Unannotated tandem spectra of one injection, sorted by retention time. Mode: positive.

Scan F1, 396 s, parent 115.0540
Vs [60-100%]	72.9374; 74.9377
S [25-60%]	73.9377; 90.9476; 92.9480; 115.0541
M [5-25%]	57.9352; 70.0654; 71.0294; 91.9481
W [0-5%]	56.9652; 69.0702; 72.0281; 108.9582; 110.9584

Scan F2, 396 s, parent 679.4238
Vs [60-100%]	341.1787; 359.1894
M [5-25%]	342.1828; 360.1937; 377.1983
W [0-5%]	54.0451; 84.0601; 97.9551; 99.9290; 153.0222; 411.2109

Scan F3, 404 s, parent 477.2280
Vs [60-100%]	154.9416; 172.9521; 477.2284
S [25-60%]	210.9677; 228.9775
M [5-25%]	136.9310; 185.8895; 190.9630; 192.9563; 232.9967; 340.0528; 341.2371; 373.0148; 414.9620; 421.2005; 459.2179
W [0-5%]	78.8847; 246.9861

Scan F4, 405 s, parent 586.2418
Vs [60-100%]	499.2114
S [25-60%]	176.9233; 232.9506; 250.9608; 586.2432
M [5-25%]	56.9948; 146.9815; 168.9595; 194.9337; 299.9187; 369.0285; 500.2139; 556.2292
W [0-5%]	54.0794

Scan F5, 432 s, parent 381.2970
Vs [60-100%]	381.2964
W [0-5%]	119.8562; 134.1550

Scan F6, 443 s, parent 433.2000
Vs [60-100%]	359.1664
M [5-25%]	55.9348; 70.9581; 72.9372; 90.9475; 154.9786; 178.9792; 192.9944; 357.1518; 360.1693; 415.1918
W [0-5%]	56.9427; 91.0542; 108.9583; 128.9630; 146.9884; 164.9993; 168.9942; 175.0201; 189.0361; 213.0365; 221.0256; 229.0665; 283.1130; 341.1570; 358.1680

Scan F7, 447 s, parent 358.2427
Vs [60-100%]	358.2420
M [5-25%]	112.0866; 248.1887; 248.8531; 269.7146; 281.9272

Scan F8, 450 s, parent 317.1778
Vs [60-100%]	317.1779
W [0-5%]	56.9652; 117.0701; 132.9442; 311.1257

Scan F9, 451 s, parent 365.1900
Vs [60-100%]	301.1455
S [25-60%]	281.1193; 319.1552
M [5-25%]	279.1019; 283.1342; 299.1311
W [0-5%]	55.0675; 80.9198; 130.0437; 195.2193

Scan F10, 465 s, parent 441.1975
Vs [60-100%]	373.2107
M [5-25%]	124.9975; 208.9374; 367.8766; 374.2147; 437.4969
W [0-5%]	53.0220

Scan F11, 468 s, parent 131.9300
Vs [60-100%]	88.0042
S [25-60%]	62.9294; 89.0019; 90.9032; 97.0096; 121.9660
M [5-25%]	72.9373; 87.0041; 98.0072; 103.9555; 113.9640; 115.9639; 116.9717
W [0-5%]	56.9652; 57.9351; 78.9991; 90.9474; 100.0245; 107.9504; 108.9138; 111.0203; 117.9592; 118.9673; 131.9293

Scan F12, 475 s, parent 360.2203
Vs [60-100%]	319.1939
S [25-60%]	337.2036
M [5-25%]	91.0545; 268.2999; 341.2106
W [0-5%]	85.9283; 91.8699; 94.0218

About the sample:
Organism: Mus musculus
Instrument: Q Exactive
Preparation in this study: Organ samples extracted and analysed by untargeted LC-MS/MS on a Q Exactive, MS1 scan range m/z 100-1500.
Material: spleen
Sex: female
Project: ABX 3D Mouse Plates 22-28
